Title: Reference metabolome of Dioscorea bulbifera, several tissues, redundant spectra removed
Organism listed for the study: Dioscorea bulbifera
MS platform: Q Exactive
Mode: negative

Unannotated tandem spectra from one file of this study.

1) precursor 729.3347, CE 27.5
59.0125  0.18
71.0125  0.17
73.0282  0.06
85.0283  0.09
101.0232  0.10
113.0233  0.06
303.2328  0.08
481.2805  1.00
482.2838  0.17
523.2894  0.05

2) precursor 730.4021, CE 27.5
61.9870  1.00

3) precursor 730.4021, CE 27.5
61.9870  1.00

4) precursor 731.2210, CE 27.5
60.9918  0.20
87.0075  0.08
88.9868  1.00
89.0232  0.20
481.1520  0.15
514.1497  0.08
555.1887  0.36
556.1899  0.09
572.1555  0.07
659.2357  0.25

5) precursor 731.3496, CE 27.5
60.9918  0.17
88.9868  1.00
89.0232  0.11
171.1018  0.28
341.2331  0.13

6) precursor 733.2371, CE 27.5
457.1891  0.14
473.1837  0.14
496.1386  0.10
511.1615  0.10
512.1312  0.23
526.1487  0.16
527.1582  0.15
614.2021  1.00
615.2059  0.47
646.1950  0.13

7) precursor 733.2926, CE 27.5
59.0125  1.00
61.9870  0.14
71.0126  0.33
85.0283  0.14
89.0231  0.14
101.0232  0.20
113.0233  0.24
525.2706  0.20
543.2811  0.54
561.2920  0.15

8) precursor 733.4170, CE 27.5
59.0125  0.07
111.0804  0.08
195.1385  0.13
205.1226  0.08
223.1335  0.87
253.0928  0.10
291.1966  1.00
292.1997  0.10
459.2239  0.09
527.2878  0.07

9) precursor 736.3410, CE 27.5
61.9870  1.00

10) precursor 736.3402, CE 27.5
61.9870  1.00

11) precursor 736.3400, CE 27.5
61.9870  1.00
211.1334  0.07
279.2329  0.05
289.1810  0.05

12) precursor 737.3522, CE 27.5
59.0125  0.16
61.9870  1.00
125.0235  0.11
197.1177  0.09
207.1021  0.11
209.1174  0.37
211.1331  0.11
223.1334  0.10
253.0927  0.07
291.1973  0.09

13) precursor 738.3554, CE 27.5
61.9870  1.00

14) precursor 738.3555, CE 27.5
61.9870  1.00
209.1177  0.06

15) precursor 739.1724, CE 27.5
85.0283  0.21
93.0334  0.34
135.0443  0.12
137.0235  0.19
149.0237  0.16
173.0446  1.00
191.0554  0.41
193.0137  0.20
353.0877  0.11
385.0772  0.21

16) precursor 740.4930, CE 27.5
61.9870  1.00

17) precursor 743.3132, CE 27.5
59.0125  1.00
71.0126  0.10
85.0282  0.05
101.0232  0.08
269.1027  0.10
311.1133  0.07
387.2025  0.11

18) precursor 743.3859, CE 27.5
136.0520  0.53
149.0597  0.11
164.0832  0.07
165.0911  0.25
329.2329  0.10
434.3031  0.05
449.3271  0.19
495.3326  0.30
699.3954  1.00
700.3986  0.20

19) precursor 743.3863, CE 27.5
136.0520  0.41
149.0600  0.08
164.0835  0.05
165.0913  0.19
329.2333  0.07
449.3271  0.16
495.3328  0.22
699.3958  1.00
700.3989  0.19

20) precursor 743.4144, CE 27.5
78.9579  1.00
148.0121  0.36
168.8573  0.41
277.2177  0.83
281.2481  0.44
299.8403  0.37
302.3281  0.33

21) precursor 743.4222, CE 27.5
59.0125  0.17
136.0521  0.23
150.0677  0.81
163.0757  0.17
179.1069  0.32
333.2074  0.19
494.3640  0.19
495.3710  1.00
496.3736  0.17
699.3954  0.42

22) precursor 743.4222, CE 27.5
59.0125  0.17
136.0521  0.23
150.0677  0.81
163.0757  0.17
179.1069  0.32
333.2074  0.19
494.3640  0.19
495.3710  1.00
496.3736  0.17
699.3954  0.42

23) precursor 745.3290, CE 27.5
59.0125  0.37
71.0125  0.16
73.0282  0.06
85.0282  0.06
89.0231  0.07
101.0233  0.11
113.0233  0.08
497.2753  0.13
539.2858  1.00
540.2892  0.16

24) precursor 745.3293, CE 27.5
59.0125  0.39
61.9871  0.10
71.0125  0.23
73.0282  0.14
85.0283  0.09
99.0440  1.00
101.0233  0.16
113.0233  0.11
497.2733  0.47
539.2859  0.51

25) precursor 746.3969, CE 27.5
61.9870  1.00

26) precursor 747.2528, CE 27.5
59.0125  1.00
473.1833  0.04
512.1321  0.11
526.1502  0.10
527.1516  0.05
614.2019  0.72
615.2046  0.18
646.1917  0.10
687.2297  0.05
747.2525  0.53

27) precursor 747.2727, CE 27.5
59.0125  0.44
71.0125  0.22
73.0282  0.09
85.0282  0.10
101.0233  0.14
113.0234  0.09
235.1700  0.10
413.2176  0.11
455.2288  1.00
456.2313  0.14

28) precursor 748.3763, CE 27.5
61.9870  1.00

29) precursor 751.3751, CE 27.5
75.0075  1.00
397.1349  0.06

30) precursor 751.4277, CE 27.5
59.0125  0.07
195.1383  0.12
197.1178  0.18
205.1228  0.11
223.1335  1.00
224.1367  0.07
253.0927  0.16
291.1968  0.19
309.2071  0.67
459.2237  0.11

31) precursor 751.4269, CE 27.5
195.1384  0.10
197.1177  0.32
205.1229  0.11
223.1335  1.00
224.1370  0.07
235.0818  0.07
253.0926  0.17
291.1964  0.11
309.2071  0.44
459.2234  0.12

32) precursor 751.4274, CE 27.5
111.0805  0.07
195.1385  0.10
197.1176  0.36
205.1228  0.10
223.1335  1.00
224.1369  0.08
253.0927  0.18
291.1967  0.20
309.2071  0.55
459.2233  0.10

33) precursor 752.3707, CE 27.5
61.9870  1.00
209.1178  0.04

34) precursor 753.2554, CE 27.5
59.0125  0.41
61.9870  0.91
123.0443  0.28
125.0234  0.99
167.0342  1.00
367.1184  0.28
487.1400  0.80
503.1338  0.30
529.1509  0.60
655.1812  0.33

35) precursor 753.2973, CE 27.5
93.0334  0.27
111.0440  0.05
134.0364  0.15
137.0235  0.04
155.0340  0.04
173.0448  1.00
191.0555  0.22
193.0500  0.15
367.1033  0.35

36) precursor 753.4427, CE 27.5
59.0125  0.14
169.1220  0.04
197.1176  1.00
198.1211  0.05
253.0930  0.06
277.2173  0.52
278.2204  0.05
433.2045  0.05

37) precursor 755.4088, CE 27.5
59.0125  1.00
61.9871  0.43
71.0125  0.66
85.0283  0.27
89.0232  0.30
101.0233  0.39
113.0232  0.29
651.3957  0.77
669.4066  0.60
711.4164  0.49

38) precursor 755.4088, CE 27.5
59.0125  1.00
61.9871  0.43
71.0125  0.66
85.0283  0.27
89.0232  0.30
101.0233  0.39
113.0232  0.29
651.3957  0.77
669.4066  0.60
711.4164  0.49

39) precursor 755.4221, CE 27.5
59.0125  0.05
83.0490  0.05
197.1176  0.19
209.1177  1.00
210.1210  0.06
211.1334  0.12
227.1284  0.16
253.0927  0.14
291.1966  0.15
309.2071  0.36

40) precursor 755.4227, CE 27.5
59.0125  0.05
171.1017  0.06
197.1177  0.18
209.1177  1.00
210.1212  0.06
211.1334  0.12
227.1284  0.17
253.0927  0.16
291.1967  0.18
309.2071  0.39

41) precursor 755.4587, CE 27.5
59.0125  0.10
61.9871  0.06
87.0074  0.11
199.1333  1.00
200.1367  0.04
253.0927  0.09
277.2172  0.67
278.2208  0.07
293.2123  0.04
459.3459  0.05

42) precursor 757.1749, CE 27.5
93.0334  0.23
121.0286  0.09
135.0443  0.28
173.0447  1.00
174.0481  0.07
179.0342  0.09
191.0554  0.23
353.0877  0.52
371.0999  0.22
389.0645  0.24

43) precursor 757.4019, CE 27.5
59.0125  0.15
71.0125  0.05
171.1019  1.00
172.1052  0.04
209.1179  0.07
245.1908  0.05
253.0926  0.10
289.1811  0.25
307.1911  0.24

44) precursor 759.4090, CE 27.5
61.9870  0.30
137.1582  0.06
209.1176  0.72
222.0840  0.06
227.1282  0.21
235.0822  0.13
253.0920  0.11
277.2172  1.00
278.2197  0.11
314.0797  0.06

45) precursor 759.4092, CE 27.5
61.9871  1.00
71.9597  0.23
211.1331  0.81
293.2119  0.45
472.9760  0.25
616.3638  0.23

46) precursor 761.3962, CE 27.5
59.0124  0.09
61.9871  0.15
195.1386  0.07
205.1238  0.07
209.1177  1.00
210.1207  0.08
223.1336  0.79
227.1289  0.15
253.0930  0.10
459.2242  0.12

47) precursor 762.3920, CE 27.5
61.9870  1.00

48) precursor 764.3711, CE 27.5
61.9870  1.00

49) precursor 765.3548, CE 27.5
60.9918  0.18
88.9868  1.00
89.0231  0.13

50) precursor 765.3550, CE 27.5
60.9918  0.17
88.9868  1.00
89.0232  0.09

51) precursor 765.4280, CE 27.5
59.0125  0.08
183.1384  0.06
211.1334  1.00
212.1369  0.05
447.2237  0.11

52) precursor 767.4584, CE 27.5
59.0125  0.15
183.1385  0.06
211.1334  1.00
212.1368  0.07
253.0924  0.07
277.2171  0.57
278.2206  0.06
447.2241  0.06

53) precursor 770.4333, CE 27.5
61.9870  1.00

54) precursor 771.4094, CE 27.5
61.9870  1.00
71.0124  0.38
87.0072  0.21
171.1016  0.28
201.1126  0.17
211.1335  0.20
223.1339  0.42
225.1132  0.18
293.2124  0.64
771.4175  0.41

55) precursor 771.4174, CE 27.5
109.0648  0.07
171.1019  0.07
197.1177  0.09
209.1177  1.00
210.1208  0.06
211.1336  0.08
227.1284  0.14
253.0927  0.12
307.1913  0.08
325.2020  0.27

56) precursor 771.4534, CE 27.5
61.9870  0.06
71.0126  0.07
209.1177  1.00
210.1208  0.06
211.1336  0.11
227.1286  0.16
253.0930  0.23
275.2026  0.06
293.2122  0.83
294.2155  0.10

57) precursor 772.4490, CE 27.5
61.9870  1.00

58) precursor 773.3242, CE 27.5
59.0125  1.00
71.0126  0.42
73.0282  0.32
83.0125  0.11
85.0282  0.09
89.0232  0.16
101.0232  0.35
113.0233  0.26
119.0339  0.07
161.0447  0.10

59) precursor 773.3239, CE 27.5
59.0125  1.00
71.0126  0.50
73.0282  0.23
85.0283  0.14
89.0232  0.19
101.0233  0.31
113.0234  0.35
161.0447  0.11
583.3127  0.22
643.3327  0.10

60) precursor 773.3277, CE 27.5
78.9577  0.05
96.9589  1.00

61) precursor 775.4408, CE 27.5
114.9163  0.42
211.1331  1.00
277.2171  0.82
359.7823  0.47
359.9327  0.44
401.1910  0.45
447.2177  0.45
492.1069  0.42
528.8154  0.42
571.6118  0.44

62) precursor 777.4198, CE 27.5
61.9869  0.14
125.0233  0.19
201.1126  0.42
209.1176  0.62
227.1283  0.23
235.0824  0.11
253.0923  0.17
277.2172  1.00
293.2120  0.10
777.4199  0.26

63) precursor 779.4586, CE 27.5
59.0125  0.21
195.1385  0.09
205.1228  0.09
223.1335  1.00
224.1366  0.05
253.0928  0.08
277.2172  0.79
278.2208  0.06
459.2236  0.14

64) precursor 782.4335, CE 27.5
61.9870  1.00

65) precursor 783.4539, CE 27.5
59.0125  0.07
101.0232  0.05
209.1177  0.73
210.1208  0.06
227.1283  0.11
235.0817  0.05
253.0926  0.09
277.2173  1.00
278.2199  0.11

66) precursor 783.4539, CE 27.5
59.0126  0.08
61.9871  0.08
183.1385  0.06
209.1176  0.06
211.1334  1.00
212.1369  0.07
253.0926  0.15
293.2123  0.64
294.2158  0.08
447.2252  0.08

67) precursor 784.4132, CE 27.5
61.9870  1.00

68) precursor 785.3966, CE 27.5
59.0125  0.29
61.9870  0.13
71.0125  0.28
89.0232  0.23
101.0233  0.15
179.0555  0.10
387.2541  0.18
397.1354  0.11
405.2642  0.37
785.3965  1.00

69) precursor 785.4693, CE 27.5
59.0125  0.06
61.9870  0.51
183.1384  0.05
185.1176  0.73
211.1333  1.00
212.1374  0.05
253.0924  0.10
277.2173  0.95
278.2214  0.12
447.2240  0.10

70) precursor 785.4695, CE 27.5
59.0125  0.17
61.9870  0.12
169.1224  0.06
197.1177  1.00
198.1209  0.05
253.0918  0.05
277.2172  0.46
278.2204  0.05
433.2071  0.10

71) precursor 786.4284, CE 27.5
61.9870  1.00

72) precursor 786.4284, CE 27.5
61.9870  1.00

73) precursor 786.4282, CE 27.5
61.9870  1.00

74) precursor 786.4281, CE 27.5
61.9870  1.00

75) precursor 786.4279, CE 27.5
61.9870  1.00

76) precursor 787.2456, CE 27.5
59.0125  0.09
61.9870  0.21
96.9589  0.09
109.0282  0.09
209.1172  0.22
225.1125  0.12
341.2330  0.13
478.1270  0.92
479.1328  0.26
787.2453  1.00

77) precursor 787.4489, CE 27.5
171.1017  0.11
193.1227  0.07
209.1177  1.00
210.1212  0.06
225.1491  0.09
227.1284  0.11
235.0818  0.05
253.0926  0.14
341.2330  0.66
342.2367  0.07

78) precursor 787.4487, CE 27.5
83.0490  0.05
171.1019  0.10
193.1228  0.06
209.1177  1.00
210.1214  0.06
225.1492  0.10
227.1284  0.11
253.0927  0.13
341.2332  0.63
342.2364  0.07

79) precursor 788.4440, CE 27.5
61.9870  1.00

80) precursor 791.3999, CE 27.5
61.9871  0.38
125.0233  0.37
167.0338  0.12
209.1177  1.00
211.1331  0.22
227.1282  0.20
253.0923  0.19
291.1966  0.19
309.2078  0.63
791.3925  0.26

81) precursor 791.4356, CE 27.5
61.9870  0.98
101.0234  0.21
195.1378  0.16
209.1179  0.65
253.0916  0.28
277.2179  0.55
279.1967  1.00
293.2116  0.89
540.7250  0.15
753.4980  0.16

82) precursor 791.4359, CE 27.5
61.9871  0.65
116.9275  0.29
125.0237  0.41
160.0983  0.25
211.1335  1.00
293.2124  0.60
469.7115  0.24
606.9248  0.26
770.9391  0.26
791.4294  0.45

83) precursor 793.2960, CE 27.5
73.0282  0.05
99.9246  0.11
116.9275  1.00
117.0183  0.08
117.9276  0.05

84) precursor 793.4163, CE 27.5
61.9870  0.57
125.0231  0.43
201.1122  0.39
209.1182  0.82
211.1338  0.26
227.1284  0.69
253.0926  0.54
293.2123  1.00
739.4291  0.34
793.4104  0.30

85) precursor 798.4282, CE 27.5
61.9870  1.00

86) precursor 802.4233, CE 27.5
61.9870  1.00

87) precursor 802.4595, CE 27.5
61.9870  1.00

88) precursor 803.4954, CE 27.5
59.0124  0.05
61.9870  0.25
109.0647  0.06
245.1909  0.05
253.0927  0.09
277.2171  0.62
278.2206  0.07
289.1809  1.00
290.1842  0.10
307.1917  0.05

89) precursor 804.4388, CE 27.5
61.9870  1.00

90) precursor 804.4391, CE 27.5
61.9870  1.00

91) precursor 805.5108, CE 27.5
195.1384  0.08
223.1334  0.05
253.0926  0.17
275.2015  0.05
293.2122  1.00
294.2156  0.10

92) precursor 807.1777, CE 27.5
243.0295  0.21
257.0453  0.07
270.0168  0.05
271.0247  0.25
285.0404  0.12
299.0198  0.07
314.0431  0.39
315.0500  0.09
477.1036  1.00
478.1075  0.12

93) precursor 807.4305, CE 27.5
61.9870  0.43
125.0233  0.16
209.1177  1.00
227.1281  0.15
253.0928  0.19
289.0702  0.08
293.2125  0.76
445.2068  0.11
529.3019  0.09
807.4291  0.31

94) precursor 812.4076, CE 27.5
61.9870  1.00

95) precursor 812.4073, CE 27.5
61.9870  1.00

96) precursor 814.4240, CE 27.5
61.9870  1.00

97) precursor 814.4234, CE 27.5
61.9870  1.00

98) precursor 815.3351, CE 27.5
59.0125  0.41
71.0125  0.20
73.0282  0.10
85.0283  0.07
89.0232  0.07
101.0233  0.11
113.0233  0.07
481.2803  0.07
523.2913  1.00
524.2947  0.12

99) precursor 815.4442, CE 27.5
59.0125  0.28
61.9870  0.71
79.9560  0.24
80.9639  0.94
209.1181  0.85
211.1335  1.00
225.0071  0.26
253.0926  0.28
309.2060  0.53
325.2033  0.39

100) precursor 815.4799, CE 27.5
209.1178  1.00
210.1213  0.07
227.1283  0.12
253.0934  0.07
277.2173  0.70
278.2206  0.07
